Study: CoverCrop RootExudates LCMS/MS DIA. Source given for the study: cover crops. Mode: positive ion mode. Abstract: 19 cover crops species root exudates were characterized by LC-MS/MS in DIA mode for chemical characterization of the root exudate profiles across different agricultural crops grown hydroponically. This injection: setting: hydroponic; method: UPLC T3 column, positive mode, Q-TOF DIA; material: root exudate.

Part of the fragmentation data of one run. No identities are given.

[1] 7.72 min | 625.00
m/z	Intensität
77.039	0.083
105.034	0.246
115.054	0.081
128.062	0.080
141.070	0.099
227.064	0.134
246.186	0.181
268.206	0.082
300.269	0.200
312.269	0.117
314.284	0.114
323.147	0.394
329.137	1.000
330.140	0.197

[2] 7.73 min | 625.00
m/z	Intensität
105.034	0.246
115.054	0.091
128.062	0.088
141.070	0.101
227.064	0.152
246.186	0.169
268.206	0.091
300.269	0.217
312.269	0.127
314.284	0.134
323.147	0.541
329.136	1.000
330.140	0.192
399.199	0.099

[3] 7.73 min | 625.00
m/z	Intensität
105.034	0.250
115.055	0.112
141.070	0.117
227.064	0.156
246.186	0.136
268.207	0.116
300.269	0.263
312.269	0.148
314.284	0.153
323.147	0.700
324.150	0.105
329.137	1.000
330.140	0.179
399.200	0.170

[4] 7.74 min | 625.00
m/z	Intensität
105.034	0.247
115.054	0.118
227.064	0.141
268.207	0.156
282.222	0.123
298.253	0.120
300.269	0.331
312.269	0.203
314.284	0.170
323.147	0.849
324.151	0.131
329.136	1.000
330.140	0.168
399.199	0.332

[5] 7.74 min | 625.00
m/z	Intensität
105.034	0.246
268.206	0.230
282.222	0.182
286.253	0.147
288.269	0.150
298.253	0.183
300.269	0.465
312.269	0.294
314.285	0.192
323.147	0.936
324.150	0.144
329.136	1.000
330.140	0.171
399.199	0.633

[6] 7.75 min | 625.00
m/z	Intensität
105.034	0.203
268.206	0.332
280.207	0.187
282.222	0.227
286.253	0.176
288.268	0.178
298.253	0.239
300.269	0.619
312.269	0.414
314.284	0.183
323.147	0.787
329.136	0.771
399.199	1.000
400.203	0.178

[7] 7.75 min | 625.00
m/z	Intensität
268.206	0.327
280.207	0.203
282.222	0.256
284.237	0.170
286.253	0.206
288.268	0.198
298.253	0.259
300.269	0.660
312.269	0.479
314.284	0.173
323.147	0.466
329.136	0.460
399.199	1.000
400.202	0.186

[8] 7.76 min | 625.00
m/z	Intensität
266.190	0.234
268.206	0.406
280.207	0.251
282.221	0.314
284.237	0.213
286.253	0.259
288.269	0.265
298.253	0.333
300.269	0.823
312.269	0.652
323.147	0.254
329.137	0.252
399.199	1.000
611.339	0.208

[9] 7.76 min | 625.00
m/z	Intensität
266.191	0.297
268.206	0.472
280.208	0.330
282.222	0.363
284.237	0.259
286.253	0.327
288.269	0.299
298.253	0.403
300.269	1.000
302.301	0.397
312.269	0.756
314.284	0.258
399.199	0.791
611.339	0.290

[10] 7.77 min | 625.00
m/z	Intensität
266.190	0.297
268.206	0.468
280.208	0.338
282.222	0.331
284.237	0.257
286.253	0.314
288.269	0.297
298.253	0.387
300.269	1.000
302.303	0.690
312.269	0.745
313.142	0.251
314.284	0.301
399.199	0.542

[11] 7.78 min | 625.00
m/z	Intensität
142.159	0.282
266.191	0.296
268.206	0.438
280.208	0.367
282.222	0.290
286.253	0.285
288.269	0.300
298.253	0.413
300.269	1.000
302.304	0.940
309.290	0.500
312.269	0.733
314.284	0.281
399.200	0.347

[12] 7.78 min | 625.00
m/z	Intensität
142.159	0.114
266.190	0.115
268.206	0.170
280.207	0.161
286.253	0.134
288.268	0.122
298.253	0.172
300.269	0.418
302.303	0.356
309.290	1.000
310.293	0.209
312.269	0.277
314.284	0.116
473.410	0.139

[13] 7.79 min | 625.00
m/z	Intensität
210.186	0.116
266.190	0.048
268.207	0.069
280.207	0.059
286.253	0.050
288.269	0.049
298.254	0.066
300.269	0.168
302.303	0.098
309.290	1.000
310.294	0.207
312.269	0.109
323.147	0.077
473.411	0.145

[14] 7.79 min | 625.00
m/z	Intensität
210.186	0.117
268.206	0.046
280.206	0.036
286.253	0.031
288.268	0.033
298.253	0.040
300.269	0.111
302.301	0.042
309.290	1.000
310.293	0.214
312.269	0.069
323.147	0.074
473.410	0.157
474.414	0.049

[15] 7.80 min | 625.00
m/z	Intensität
210.186	0.120
268.206	0.044
280.207	0.031
286.253	0.027
288.269	0.031
298.253	0.036
300.269	0.104
309.290	1.000
310.293	0.164
312.269	0.066
323.147	0.091
329.137	0.047
473.411	0.163
474.415	0.051

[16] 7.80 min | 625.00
m/z	Intensität
210.186	0.109
250.160	0.038
268.206	0.056
280.206	0.035
288.269	0.038
298.253	0.044
300.269	0.129
309.290	1.000
310.294	0.203
312.269	0.084
323.147	0.112
329.136	0.086
473.411	0.164
474.414	0.049

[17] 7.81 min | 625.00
m/z	Intensität
210.186	0.115
250.159	0.061
268.206	0.081
280.207	0.060
288.269	0.057
298.253	0.067
300.269	0.197
309.291	1.000
310.294	0.203
312.269	0.139
314.285	0.055
323.147	0.162
329.137	0.168
473.411	0.161

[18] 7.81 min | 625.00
m/z	Intensität
250.159	0.112
268.206	0.142
280.206	0.123
289.115	0.145
295.132	0.107
298.253	0.129
300.269	0.359
309.290	1.000
310.293	0.184
312.269	0.264
314.284	0.118
323.147	0.218
329.136	0.289
473.410	0.156

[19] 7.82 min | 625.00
m/z	Intensität
250.159	0.239
268.206	0.309
280.206	0.277
286.254	0.215
288.268	0.241
289.115	0.458
295.132	0.296
298.253	0.314
300.269	0.840
309.290	1.000
312.269	0.563
314.284	0.322
323.147	0.315
329.136	0.525

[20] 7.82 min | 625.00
m/z	Intensität
266.191	0.270
268.206	0.352
280.207	0.347
284.238	0.280
288.269	0.290
289.116	0.638
295.132	0.405
298.253	0.387
300.269	1.000
302.285	0.276
309.291	0.464
312.269	0.731
314.284	0.506
329.137	0.412

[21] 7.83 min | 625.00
m/z	Intensität
266.191	0.323
268.206	0.317
280.206	0.327
282.222	0.265
284.238	0.300
288.269	0.281
289.115	0.687
295.132	0.423
298.253	0.380
300.269	1.000
302.285	0.320
312.269	0.751
314.284	0.642
567.275	0.279

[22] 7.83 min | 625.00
m/z	Intensität
266.191	0.364
268.206	0.364
280.206	0.341
282.222	0.296
284.238	0.329
288.269	0.308
289.115	0.644
294.223	0.293
295.132	0.393
298.253	0.410
300.269	1.000
302.285	0.362
312.269	0.809
314.284	0.761

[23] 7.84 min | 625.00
m/z	Intensität
182.191	0.307
266.191	0.384
268.206	0.357
280.206	0.324
282.222	0.306
284.238	0.331
288.269	0.293
289.115	0.638
295.132	0.363
298.253	0.413
300.269	1.000
302.284	0.367
312.269	0.842
314.284	0.784

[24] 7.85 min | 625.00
m/z	Intensität
182.190	0.652
266.190	0.348
268.206	0.409
280.206	0.321
282.221	0.341
284.237	0.356
288.269	0.365
289.115	0.585
295.132	0.354
298.253	0.388
300.269	1.000
302.284	0.346
312.269	0.889
314.284	0.761

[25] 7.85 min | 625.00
m/z	Intensität
182.191	0.817
266.191	0.330
268.206	0.434
280.206	0.315
282.222	0.361
284.237	0.357
288.268	0.345
289.115	0.506
295.132	0.328
298.253	0.389
300.269	1.000
302.285	0.326
312.269	0.896
314.284	0.707

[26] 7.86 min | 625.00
m/z	Intensität
182.191	0.724
250.159	0.315
266.190	0.319
268.206	0.464
282.222	0.373
284.238	0.326
288.269	0.326
289.115	0.402
298.253	0.368
300.269	1.000
302.284	0.319
312.269	0.860
314.284	0.663
329.136	0.386

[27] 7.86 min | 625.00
m/z	Intensität
182.190	0.490
250.159	0.319
266.190	0.310
268.206	0.452
282.222	0.402
284.237	0.367
288.268	0.352
289.115	0.344
298.253	0.386
300.269	1.000
302.284	0.355
312.269	0.868
314.284	0.703
329.137	0.663

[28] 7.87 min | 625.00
m/z	Intensität
250.159	0.290
266.191	0.298
268.206	0.464
282.222	0.348
284.237	0.371
286.254	0.287
288.269	0.307
294.222	0.287
298.253	0.382
300.269	1.000
302.285	0.423
312.269	0.850
314.284	0.734
329.137	0.905

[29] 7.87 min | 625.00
m/z	Intensität
155.085	0.268
266.190	0.306
268.206	0.440
282.222	0.334
284.237	0.363
286.253	0.283
288.269	0.306
294.221	0.282
298.253	0.385
300.269	1.000
302.284	0.433
312.269	0.810
314.284	0.700
329.137	0.928

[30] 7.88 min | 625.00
m/z	Intensität
268.206	0.412
282.222	0.312
284.237	0.360
288.269	0.327
294.221	0.307
298.253	0.382
300.269	1.000
302.284	0.414
312.269	0.819
314.284	0.762
323.147	0.372
329.136	0.787
399.199	0.339
409.184	0.466
